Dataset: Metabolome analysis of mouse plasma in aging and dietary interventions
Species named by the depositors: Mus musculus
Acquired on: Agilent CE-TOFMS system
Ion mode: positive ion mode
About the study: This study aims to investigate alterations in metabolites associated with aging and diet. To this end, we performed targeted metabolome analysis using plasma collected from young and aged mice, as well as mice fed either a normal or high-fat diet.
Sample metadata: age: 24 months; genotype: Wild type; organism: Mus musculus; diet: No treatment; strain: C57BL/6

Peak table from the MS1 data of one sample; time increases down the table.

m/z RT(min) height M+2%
66.305 0.10 6.8e3 -
193.982 0.11 5.9e3 -
67.337 0.17 2.6e3 -
66.249 0.18 7.7e3 -
116.996 0.20 3.8e3 -
66.230 0.21 7.6e3 -
66.667 0.26 4.3e3 -
66.728 0.26 4.1e3 -
66.681 0.27 4.2e3 -
165.063 0.27 4.0e3 -
66.789 0.28 3.9e3 -
457.352 0.28 2.9e3 -
66.823 0.31 3.6e3 -
66.969 0.31 3.2e3 -
425.220 0.32 6.8e3 -
183.216 0.32 3.0e3 -
68.019 0.34 4.2e3 -
151.089 0.36 4.1e3 -
425.213 0.37 6.2e3 -
69.000 0.37 5.0e3 -
67.219 0.37 3.0e3 -
83.149 0.37 2.7e3 -
55.037 0.38 1.0e4 -
116.986 0.39 4.1e3 -
160.990 0.41 2.9e3 -
164.996 0.42 4.4e3 -
165.059 0.44 4.0e3 -
162.991 0.44 3.6e3 -
66.889 0.46 3.3e3 -
297.245 0.46 2.9e3 -
87.079 0.46 2.9e3 -
66.742 0.47 4.0e3 -
67.361 0.47 2.7e3 -
162.995 0.51 3.5e3 -
66.484 0.55 5.2e3 -
151.095 0.55 4.0e3 -
165.002 0.55 3.5e3 -
65.827 0.56 1.2e4 -
66.230 0.56 8.2e3 -
66.615 0.56 4.5e3 -
425.219 0.57 6.6e3 -
67.002 0.58 3.0e3 -
83.149 0.58 2.6e3 -
117.010 0.60 2.7e3 -
66.503 0.62 5.3e3 -
68.022 0.62 4.0e3 -
153.031 0.64 6.1e3 -
107.069 0.65 3.9e3 -
66.277 0.66 7.4e3 -
67.021 0.66 3.3e3 -
66.987 0.66 3.3e3 -
66.832 0.67 3.7e3 -
68.019 0.68 4.2e3 -
165.063 0.70 5.2e3 -
425.213 0.71 6.5e3 -
297.239 0.71 3.0e3 -
83.149 0.71 2.6e3 -
66.314 0.74 6.9e3 -
162.991 0.74 4.1e3 -
93.053 0.74 3.6e3 -
65.920 0.76 1.0e4 -
55.037 0.77 1.0e4 -
65.986 0.79 9.4e3 -
425.219 0.79 7.1e3 -
151.089 0.79 4.1e3 -
66.206 0.80 1.3e4 -
107.072 0.81 3.7e3 -
162.991 0.82 3.8e3 -
457.353 0.82 3.1e3 -
385.291 0.84 2.9e3 -
66.681 0.86 4.1e3 -
65.818 0.88 1.2e4 -
66.936 0.89 3.4e3 -
67.025 0.89 3.4e3 -
68.020 0.94 4.2e3 -
66.997 0.94 3.1e3 -
153.031 0.95 5.8e3 -
67.304 0.96 2.7e3 -
64.019 1.00 3.0e3 -
64.980 1.00 2.6e3 -
425.213 1.04 6.7e3 -
64.017 1.05 3.6e3 -
68.997 1.06 5.6e3 -
68.072 1.06 2.6e3 -
151.095 1.12 4.0e3 -
67.351 1.12 2.7e3 -
425.220 1.16 6.9e3 -
107.069 1.17 4.2e3 -
135.027 1.17 2.7e3 -
297.239 1.20 3.0e3 -
93.054 1.24 4.0e3 -
66.160 1.25 1.3e4 -
65.968 1.25 9.2e3 -
68.017 1.27 3.9e3 -
66.230 1.31 8.2e3 -
67.002 1.31 3.3e3 -
153.035 1.32 5.4e3 -
116.986 1.34 4.9e3 -
68.022 1.34 4.0e3 -
165.003 1.34 3.1e3 -
117.010 1.34 2.8e3 -
66.249 1.38 7.5e3 -
162.991 1.38 3.8e3 -
135.023 1.39 2.9e3 -
65.902 1.40 1.0e4 -
66.488 1.41 5.3e3 -
162.995 1.42 3.3e3 -
182.033 1.44 3.6e3 -
425.213 1.46 7.0e3 -
97.212 1.46 2.6e3 -
66.399 1.49 5.9e3 -
107.073 1.49 3.9e3 -
55.037 1.51 1.1e4 -
66.832 1.52 3.7e3 -
165.003 1.52 3.2e3 -
66.592 1.57 4.8e3 -
93.050 1.57 4.6e3 -
66.160 1.58 1.3e4 -
66.615 1.60 4.6e3 -
87.080 1.60 2.7e3 -
65.883 1.62 1.0e4 -
68.997 1.64 6.2e3 -
165.063 1.64 4.8e3 -
68.019 1.64 4.0e3 -
66.024 1.65 8.8e3 -
66.446 1.65 5.7e3 -
165.003 1.66 3.4e3 -
297.245 1.66 2.6e3 -
66.310 1.67 7.1e3 -
151.095 1.67 4.1e3 -
66.230 1.68 8.0e3 -
135.023 1.68 2.8e3 -
65.785 1.70 1.3e4 -
68.022 1.70 4.2e3 -
66.362 1.71 6.3e3 -
116.997 1.72 4.4e3 -
64.017 1.72 3.6e3 -
107.073 1.72 3.5e3 -
116.986 1.77 4.0e3 -
297.239 1.77 2.8e3 -
117.010 1.77 2.7e3 -
66.903 1.79 3.5e3 -
66.879 1.80 3.4e3 -
64.985 1.80 2.8e3 -
162.995 1.81 3.3e3 -
135.027 1.81 2.7e3 -
67.026 1.82 3.3e3 -
87.080 1.85 2.7e3 -
457.353 1.87 2.8e3 -
107.069 1.89 4.0e3 -
66.029 1.90 9.0e3 -
66.024 1.92 8.8e3 -
66.456 1.92 5.4e3 -
151.088 1.95 3.9e3 -
66.160 1.96 1.4e4 -
66.615 1.97 4.6e3 -
162.991 1.97 3.8e3 -
165.063 1.98 5.2e3 -
116.986 1.98 4.5e3 -
162.996 1.98 3.6e3 -
297.239 1.98 2.9e3 -
117.010 1.98 2.7e3 -
93.050 1.99 4.4e3 -
68.020 2.02 4.2e3 -
183.211 2.02 2.6e3 -
67.026 2.04 3.1e3 -
116.996 2.05 4.3e3 -
377.323 2.05 3.0e3 -
151.088 2.06 4.4e3 -
385.291 2.07 2.9e3 -
65.921 2.08 1.0e4 -
85.027 2.08 5.4e3 -
97.171 2.09 5.2e3 -
425.213 2.10 7.2e3 -
64.980 2.10 2.7e3 -
153.035 2.11 5.8e3 -
162.995 2.11 3.8e3 -
457.353 2.11 2.9e3 -
66.983 2.14 3.3e3 -
68.071 2.14 2.7e3 -
135.023 2.16 2.8e3 -
66.559 2.18 5.0e3 -
66.714 2.18 3.9e3 -
67.026 2.18 3.2e3 -
66.254 2.19 7.9e3 -
66.917 2.21 3.6e3 -
66.160 2.22 1.3e4 -
68.997 2.25 5.9e3 -
68.019 2.25 4.0e3 -
153.031 2.26 6.7e3 -
65.818 2.27 1.2e4 -
162.991 2.27 4.0e3 -
297.239 2.29 3.2e3 -
116.986 2.32 4.7e3 -
75.081 2.37 6.2e3 -
151.095 2.41 4.3e3 -
107.073 2.41 3.8e3 -
67.171 2.41 3.4e3 -
66.879 2.42 3.8e3 -
93.050 2.44 3.8e3 -
